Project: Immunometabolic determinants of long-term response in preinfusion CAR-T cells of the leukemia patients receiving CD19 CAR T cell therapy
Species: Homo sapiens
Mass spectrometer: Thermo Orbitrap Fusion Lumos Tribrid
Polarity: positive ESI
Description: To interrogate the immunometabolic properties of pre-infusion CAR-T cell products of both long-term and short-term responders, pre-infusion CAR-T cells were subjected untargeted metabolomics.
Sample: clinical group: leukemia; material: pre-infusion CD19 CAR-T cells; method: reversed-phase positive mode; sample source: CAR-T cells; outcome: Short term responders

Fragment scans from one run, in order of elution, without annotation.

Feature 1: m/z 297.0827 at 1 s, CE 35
[
61.010, 1
73.047, 32
75.026, 1
91.057, 22
207.032, 1
209.012, 4
223.028, 3
225.043, 23
227.022, 5
229.002, 4
248.989, 3
251.004, 1
265.020, 25
266.999, 84
268.979, 2
281.052, 100
283.031, 83
285.010, 3
]

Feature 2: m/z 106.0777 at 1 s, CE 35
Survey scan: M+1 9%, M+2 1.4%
[
65.039, 7
91.054, 100
95.049, 1
106.078, 8
]

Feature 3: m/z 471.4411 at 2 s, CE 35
[
140.989, 93
148.042, 93
166.034, 100
214.011, 92
246.109, 88
302.088, 88
468.008, 91
]

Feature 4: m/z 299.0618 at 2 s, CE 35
[
57.935, 22
73.047, 50
73.076, 24
75.026, 29
84.960, 38
91.057, 35
92.057, 30
103.062, 25
107.850, 23
120.162, 21
124.889, 47
216.889, 27
266.021, 27
268.000, 76
268.018, 30
268.996, 35
269.997, 74
282.052, 98
284.031, 76
284.050, 97
286.029, 100
]

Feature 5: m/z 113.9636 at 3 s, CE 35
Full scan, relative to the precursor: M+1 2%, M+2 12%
[
55.934, 3
56.049, 2
58.065, 1
61.010, 2
62.990, 1
67.054, 1
70.065, 1
72.937, 100
73.047, 15
79.021, 1
84.081, 1
86.060, 3
90.948, 69
91.057, 21
95.085, 2
108.958, 4
113.964, 11
]

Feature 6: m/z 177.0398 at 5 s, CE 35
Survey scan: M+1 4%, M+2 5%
[
55.934, 35
71.929, 7
72.937, 23
73.047, 9
75.026, 4
79.054, 4
89.940, 6
90.948, 12
91.054, 3
91.057, 7
93.037, 4
93.070, 4
96.961, 24
107.086, 3
107.951, 11
113.964, 3
114.972, 70
121.101, 3
125.961, 4
128.951, 3
135.945, 31
149.045, 56
151.024, 86
153.956, 4
158.962, 7
167.056, 34
169.035, 63
177.040, 100
]

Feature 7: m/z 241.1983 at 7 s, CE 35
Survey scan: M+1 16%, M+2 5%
[
55.054, 2
57.070, 1
59.031, 2
62.990, 2
67.054, 2
69.070, 2
75.026, 76
77.042, 2
81.000, 1
81.070, 2
83.049, 1
83.085, 2
93.036, 100
93.070, 1
95.016, 2
95.085, 2
109.101, 1
115.057, 9
119.052, 3
129.073, 2
205.196, 1
213.167, 7
225.043, 2
231.178, 1
241.199, 42
]

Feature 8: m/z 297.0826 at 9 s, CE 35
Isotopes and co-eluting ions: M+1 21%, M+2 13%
[
73.047, 27
91.057, 21
207.032, 2
209.012, 3
223.028, 3
225.043, 21
227.023, 5
229.002, 3
248.989, 2
251.003, 1
265.020, 19
267.000, 66
268.979, 3
281.052, 100
283.031, 74
285.010, 2
]

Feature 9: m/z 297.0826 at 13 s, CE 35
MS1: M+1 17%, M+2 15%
[
61.010, 1
73.047, 32
75.026, 1
91.057, 23
207.032, 1
209.012, 4
210.991, 1
223.028, 3
225.043, 25
227.023, 7
229.002, 4
248.989, 3
265.020, 22
267.000, 81
268.979, 3
281.051, 100
283.031, 79
285.009, 3
297.083, 1
]

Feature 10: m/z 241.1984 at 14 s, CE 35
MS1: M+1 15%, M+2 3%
[
55.054, 2
57.070, 1
59.031, 2
61.010, 1
62.990, 2
67.054, 2
69.070, 2
75.026, 76
77.042, 3
81.070, 2
93.037, 100
95.016, 1
95.085, 3
107.085, 1
109.101, 1
115.057, 9
119.052, 3
129.073, 2
213.167, 6
225.043, 3
241.199, 43
]

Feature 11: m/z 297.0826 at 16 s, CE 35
[
61.010, 1
73.047, 38
75.026, 1
91.057, 28
207.032, 1
209.012, 4
223.027, 3
225.043, 28
227.023, 7
229.002, 6
248.989, 3
251.002, 1
265.020, 26
267.000, 88
268.978, 3
281.052, 100
283.031, 98
285.010, 3
]

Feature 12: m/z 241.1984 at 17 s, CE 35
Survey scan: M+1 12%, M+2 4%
[
55.054, 1
57.070, 1
59.031, 2
61.010, 1
62.990, 2
67.054, 1
69.070, 2
75.026, 65
77.042, 2
81.070, 1
83.086, 1
91.057, 2
93.036, 100
93.070, 1
95.085, 2
107.052, 1
109.101, 2
115.057, 8
119.052, 3
129.073, 2
133.068, 1
143.089, 1
213.167, 6
223.064, 1
223.188, 1
225.043, 3
241.199, 38
]

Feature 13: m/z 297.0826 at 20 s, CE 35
[
61.010, 1
73.047, 33
75.026, 1
91.057, 25
209.012, 4
223.028, 3
225.043, 27
227.023, 5
229.002, 4
248.988, 5
251.003, 1
265.020, 21
267.000, 85
268.979, 3
281.052, 100
283.031, 85
285.010, 3
]

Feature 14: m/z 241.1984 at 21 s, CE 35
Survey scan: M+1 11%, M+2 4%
[
55.054, 2
59.031, 3
61.010, 1
62.990, 1
67.054, 2
69.070, 2
75.026, 87
77.042, 3
81.070, 2
93.037, 100
93.070, 1
95.085, 2
97.101, 1
107.086, 1
109.101, 1
115.057, 9
119.052, 3
133.068, 1
135.117, 1
213.167, 7
223.188, 1
225.043, 4
241.199, 46
]

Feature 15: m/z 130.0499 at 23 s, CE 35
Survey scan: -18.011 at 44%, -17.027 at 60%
[
55.054, 3
56.049, 38
58.065, 11
60.044, 7
67.054, 3
69.070, 4
70.942, 5
72.044, 3
73.028, 8
74.024, 2
74.060, 7
78.997, 9
84.044, 100
84.081, 9
85.028, 11
85.065, 3
88.039, 3
88.051, 4
88.076, 5
88.952, 3
97.008, 19
102.055, 7
102.091, 4
107.001, 2
112.039, 3
112.076, 4
112.084, 3
130.050, 32
]

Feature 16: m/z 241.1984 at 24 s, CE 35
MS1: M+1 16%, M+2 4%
[
55.054, 2
57.070, 1
59.031, 2
61.010, 2
62.990, 1
67.054, 2
69.070, 2
75.026, 80
77.042, 2
81.000, 1
81.070, 2
83.085, 1
91.057, 1
93.036, 100
93.070, 1
95.085, 2
109.101, 1
115.057, 10
119.052, 2
121.101, 1
129.073, 2
133.068, 1
213.167, 7
223.188, 1
225.043, 3
241.199, 43
]

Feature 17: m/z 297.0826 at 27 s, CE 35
[
73.047, 27
75.026, 2
91.057, 28
207.032, 2
209.012, 3
223.028, 2
225.043, 26
227.023, 6
229.002, 6
248.989, 1
251.003, 1
265.020, 9
267.000, 79
268.979, 2
279.233, 1
281.051, 40
283.031, 100
285.010, 3
]

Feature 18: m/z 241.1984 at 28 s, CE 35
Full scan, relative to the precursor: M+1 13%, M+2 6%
[
55.054, 2
59.031, 2
61.010, 1
62.990, 2
67.054, 2
69.070, 2
75.026, 77
77.042, 3
81.070, 3
83.085, 2
91.057, 2
93.036, 100
95.085, 2
109.101, 1
115.057, 9
119.052, 3
133.068, 1
213.167, 8
223.188, 1
225.043, 4
241.199, 44
]

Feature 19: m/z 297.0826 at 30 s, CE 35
[
61.010, 2
73.047, 31
75.026, 2
91.057, 31
209.012, 2
223.028, 3
225.043, 27
227.023, 7
229.002, 6
251.004, 1
265.020, 11
267.000, 85
268.979, 2
279.233, 1
281.052, 42
283.031, 100
285.010, 3
]

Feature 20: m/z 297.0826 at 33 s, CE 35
[
61.010, 1
73.047, 32
75.026, 1
91.057, 29
209.012, 2
223.028, 2
225.043, 27
227.023, 6
229.002, 6
248.989, 1
265.020, 11
266.999, 90
268.979, 3
281.051, 41
283.031, 100
285.010, 3
]

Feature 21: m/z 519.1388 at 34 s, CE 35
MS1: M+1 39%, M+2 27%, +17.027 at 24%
[
73.047, 15
91.057, 10
123.051, 2
146.858, 1
149.045, 33
167.055, 21
221.085, 6
223.064, 4
225.043, 8
239.095, 8
265.020, 2
267.000, 3
281.051, 41
283.031, 11
299.062, 100
324.985, 2
326.965, 2
341.017, 2
344.977, 24
359.029, 9
362.316, 1
415.037, 22
433.003, 2
435.445, 2
503.109, 7
]

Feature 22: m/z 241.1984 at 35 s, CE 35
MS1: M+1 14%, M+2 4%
[
55.054, 2
59.031, 2
61.010, 1
62.990, 2
67.054, 1
69.070, 1
75.026, 70
77.042, 3
81.070, 2
83.085, 2
91.057, 1
93.037, 100
95.016, 1
95.085, 2
97.101, 1
109.101, 2
115.057, 9
119.052, 2
129.073, 1
213.167, 7
223.189, 1
225.043, 3
241.199, 41
]

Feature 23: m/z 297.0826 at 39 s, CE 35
[
61.010, 1
73.047, 31
91.057, 24
207.032, 1
209.012, 3
223.028, 3
225.044, 26
227.023, 4
229.002, 4
248.989, 3
251.003, 1
265.021, 23
267.000, 83
268.979, 2
281.052, 100
283.031, 83
285.010, 2
]

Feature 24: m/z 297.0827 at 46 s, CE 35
[
73.047, 30
75.026, 1
91.057, 23
207.032, 1
209.012, 4
223.028, 3
225.043, 25
227.023, 5
229.002, 4
248.989, 3
265.020, 22
266.999, 76
268.979, 2
281.051, 100
283.031, 86
285.010, 2
]

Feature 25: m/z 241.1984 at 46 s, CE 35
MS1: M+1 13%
[
55.054, 3
57.070, 1
59.031, 2
61.010, 2
62.990, 2
75.026, 81
77.042, 2
81.070, 3
83.085, 2
93.036, 100
95.085, 2
97.101, 2
109.101, 2
115.057, 9
116.988, 2
119.052, 2
129.073, 2
134.999, 3
144.983, 3
162.994, 5
172.978, 3
190.989, 8
200.973, 14
213.167, 7
218.984, 20
223.187, 2
225.043, 4
241.199, 41
]

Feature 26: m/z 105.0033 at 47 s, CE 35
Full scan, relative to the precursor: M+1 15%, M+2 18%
[
58.998, 1
68.982, 10
86.993, 55
95.049, 2
105.003, 100
]

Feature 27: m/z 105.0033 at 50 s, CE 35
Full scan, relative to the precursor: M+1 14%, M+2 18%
[
58.998, 1
68.982, 9
86.993, 48
95.049, 1
105.003, 100
]

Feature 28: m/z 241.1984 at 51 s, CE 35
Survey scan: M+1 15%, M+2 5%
[
55.054, 2
57.070, 2
59.031, 2
61.010, 1
62.990, 2
67.054, 2
69.070, 1
75.026, 68
77.042, 2
81.070, 2
83.085, 2
91.057, 1
93.037, 100
95.016, 1
95.085, 2
109.101, 2
115.057, 8
119.052, 2
129.073, 1
134.999, 3
162.994, 4
190.989, 5
200.973, 3
213.167, 7
218.984, 18
223.188, 1
225.043, 4
241.199, 34
]

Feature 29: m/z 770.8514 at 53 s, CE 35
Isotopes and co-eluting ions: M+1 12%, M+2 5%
[
90.977, 18
158.964, 34
226.952, 100
294.940, 4
362.927, 33
430.915, 36
498.902, 7
566.889, 3
634.877, 2
702.864, 2
]

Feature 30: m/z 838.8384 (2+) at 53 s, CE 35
[
158.964, 20
226.952, 100
294.940, 6
362.927, 32
430.915, 47
498.902, 17
566.890, 23
634.877, 9
702.864, 5
770.852, 2
838.839, 2
906.826, 1
]

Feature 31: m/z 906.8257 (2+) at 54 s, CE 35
[
158.964, 22
226.952, 100
294.939, 5
362.927, 33
430.914, 38
498.902, 28
566.889, 28
634.877, 16
702.864, 10
770.852, 4
838.838, 3
906.826, 3
974.813, 2
1042.800, 2
1110.787, 1
]

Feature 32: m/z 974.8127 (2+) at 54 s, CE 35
[
158.964, 20
226.952, 100
294.940, 5
362.927, 34
430.915, 39
498.902, 17
566.890, 31
634.877, 20
702.865, 19
770.852, 8
838.840, 4
906.827, 4
974.815, 4
1042.801, 3
1110.789, 3
1178.776, 2
1246.764, 1
]

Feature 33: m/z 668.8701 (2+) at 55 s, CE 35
[
158.964, 32
178.283, 3
226.952, 100
227.955, 2
294.939, 4
362.927, 28
363.931, 1
430.914, 25
431.917, 1
498.902, 9
566.889, 10
634.876, 7
702.864, 7
770.850, 3
838.839, 1
]

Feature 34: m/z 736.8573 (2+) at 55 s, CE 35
[
158.964, 27
226.952, 100
227.955, 3
294.940, 5
362.927, 29
363.930, 2
430.915, 32
431.918, 2
486.810, 1
498.902, 11
566.890, 12
567.893, 1
622.785, 1
634.877, 9
702.865, 12
703.867, 1
770.852, 8
771.856, 1
838.839, 5
906.825, 2
]

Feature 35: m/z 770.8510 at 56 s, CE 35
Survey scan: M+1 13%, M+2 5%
[
90.977, 32
158.964, 53
226.952, 100
294.940, 3
362.927, 26
430.914, 27
498.901, 4
566.890, 2
634.875, 1
]

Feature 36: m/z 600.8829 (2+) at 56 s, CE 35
[
158.964, 35
178.287, 8
226.952, 100
227.955, 2
254.900, 3
260.845, 5
270.874, 4
294.940, 5
312.858, 2
322.887, 2
328.833, 4
328.854, 10
338.862, 2
350.836, 12
362.927, 26
368.846, 8
396.841, 7
418.823, 10
430.915, 26
436.833, 3
464.830, 3
486.811, 11
498.902, 9
532.814, 4
554.798, 6
566.889, 8
634.877, 4
702.864, 3
]

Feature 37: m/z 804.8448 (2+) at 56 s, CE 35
[
158.964, 30
226.952, 100
254.900, 7
270.874, 8
312.859, 6
322.887, 8
328.832, 9
338.861, 8
350.835, 34
362.927, 32
368.846, 23
418.823, 80
430.914, 37
436.833, 32
486.810, 81
498.902, 12
504.822, 7
532.795, 7
554.798, 65
566.890, 12
600.784, 12
622.785, 62
634.876, 10
690.773, 88
702.864, 13
758.760, 26
770.852, 13
838.839, 9
]

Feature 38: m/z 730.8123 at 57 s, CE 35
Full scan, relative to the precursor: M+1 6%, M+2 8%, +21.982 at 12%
[
90.977, 10
158.965, 8
186.914, 29
206.896, 4
216.925, 17
226.954, 13
242.928, 2
244.873, 3
254.879, 3
254.902, 99
264.855, 2
283.073, 5
312.861, 3
322.857, 3
322.867, 4
322.890, 100
352.902, 2
390.802, 2
390.878, 23
400.832, 5
410.861, 4
458.789, 2
458.867, 48
468.819, 2
526.782, 3
526.855, 72
570.777, 3
594.843, 16
]

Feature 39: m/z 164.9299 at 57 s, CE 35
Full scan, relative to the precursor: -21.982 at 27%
[
62.982, 62
81.070, 1
95.085, 1
96.922, 1
164.930, 100
]

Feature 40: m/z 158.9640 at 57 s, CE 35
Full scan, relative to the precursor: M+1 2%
[
62.982, 2
70.065, 3
72.044, 1
73.028, 1
88.076, 4
90.977, 100
93.037, 1
113.107, 2
131.118, 27
]

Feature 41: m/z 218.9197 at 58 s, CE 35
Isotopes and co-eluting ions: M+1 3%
[
80.948, 2
82.945, 100
90.977, 21
159.051, 3
]

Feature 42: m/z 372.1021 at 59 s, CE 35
[
73.047, 48
74.046, 8
74.050, 5
75.026, 2
80.948, 23
82.945, 5
91.057, 61
92.057, 11
92.061, 8
138.906, 4
167.055, 4
196.865, 5
198.862, 5
254.824, 3
256.821, 6
266.999, 2
268.000, 4
268.979, 10
269.979, 19
284.031, 4
285.010, 34
286.010, 75
299.062, 4
300.063, 12
304.021, 4
355.070, 5
356.071, 100
372.102, 3
]

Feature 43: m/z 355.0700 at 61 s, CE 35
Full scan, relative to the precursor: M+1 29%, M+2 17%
[
61.010, 2
62.990, 1
73.047, 81
74.046, 14
74.050, 9
75.026, 1
79.021, 1
91.057, 82
92.057, 16
92.061, 8
93.037, 1
164.930, 7
180.904, 4
267.000, 2
267.999, 6
268.979, 14
269.979, 27
285.010, 37
286.010, 100
287.008, 1
303.020, 1
304.021, 4
]

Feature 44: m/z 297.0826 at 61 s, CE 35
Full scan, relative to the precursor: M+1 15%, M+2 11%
[
59.060, 9
61.010, 2
73.047, 32
75.026, 1
91.057, 23
164.930, 3
180.904, 13
202.885, 1
207.032, 1
209.012, 4
210.991, 1
223.027, 3
225.043, 26
227.023, 5
229.002, 5
239.106, 4
248.989, 2
265.020, 23
267.000, 81
268.979, 2
281.052, 100
283.031, 89
285.009, 2
]

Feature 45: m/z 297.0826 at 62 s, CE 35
[
59.060, 2
61.010, 1
73.047, 24
74.932, 1
91.057, 22
93.054, 1
212.049, 1
223.028, 2
225.043, 10
227.022, 2
227.041, 3
229.002, 4
251.003, 2
265.020, 10
267.000, 68
268.979, 5
268.997, 14
281.052, 41
283.031, 100
284.031, 1
285.010, 5
285.029, 24
287.006, 1
]

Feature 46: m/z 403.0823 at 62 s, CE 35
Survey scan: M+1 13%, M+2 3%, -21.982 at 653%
[
90.977, 1
102.977, 1
104.992, 14
116.992, 5
119.008, 2
120.987, 23
131.008, 1
131.980, 5
135.003, 5
144.988, 1
147.003, 3
156.988, 2
159.003, 2
165.014, 2
177.014, 38
203.053, 1
205.009, 2
207.024, 1
223.019, 1
225.035, 2
241.030, 1
245.064, 2
267.046, 4
283.070, 5
288.861, 1
305.085, 16
385.072, 1
403.083, 100
]

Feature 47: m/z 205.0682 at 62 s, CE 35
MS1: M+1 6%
[
85.076, 2
93.070, 1
107.085, 1
205.068, 100
]

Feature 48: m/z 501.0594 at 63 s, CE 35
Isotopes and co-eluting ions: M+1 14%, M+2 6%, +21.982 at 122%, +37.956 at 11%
[
104.992, 3
116.992, 2
120.987, 8
135.003, 2
177.014, 14
225.035, 1
267.046, 2
283.070, 1
305.085, 8
381.101, 1
403.083, 100
]

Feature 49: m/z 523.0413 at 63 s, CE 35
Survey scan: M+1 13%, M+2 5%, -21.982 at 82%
[
104.992, 4
116.992, 2
120.987, 11
135.003, 2
147.003, 1
156.987, 1
159.003, 1
164.930, 2
165.014, 1
177.014, 17
205.008, 1
225.035, 2
267.046, 3
283.070, 2
305.085, 9
403.083, 100
523.041, 34
]

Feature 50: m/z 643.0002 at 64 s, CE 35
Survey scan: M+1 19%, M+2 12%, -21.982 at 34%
[
86.073, 1
104.992, 3
116.992, 1
120.987, 10
125.118, 1
149.868, 1
164.930, 10
177.014, 16
236.895, 1
246.812, 1
254.861, 1
267.045, 3
269.832, 1
279.102, 1
305.085, 10
315.299, 1
385.074, 2
403.083, 100
482.757, 1
485.695, 1
505.030, 1
506.270, 1
523.042, 12
527.013, 3
544.979, 2
545.023, 17
624.990, 4
643.001, 29
]

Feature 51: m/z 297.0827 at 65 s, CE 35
[
59.060, 14
61.010, 1
73.047, 33
91.057, 25
207.032, 1
209.012, 4
223.028, 3
225.043, 27
227.023, 4
229.002, 4
239.106, 6
248.989, 3
265.020, 21
266.999, 84
268.979, 3
281.051, 100
283.031, 90
285.010, 2
]
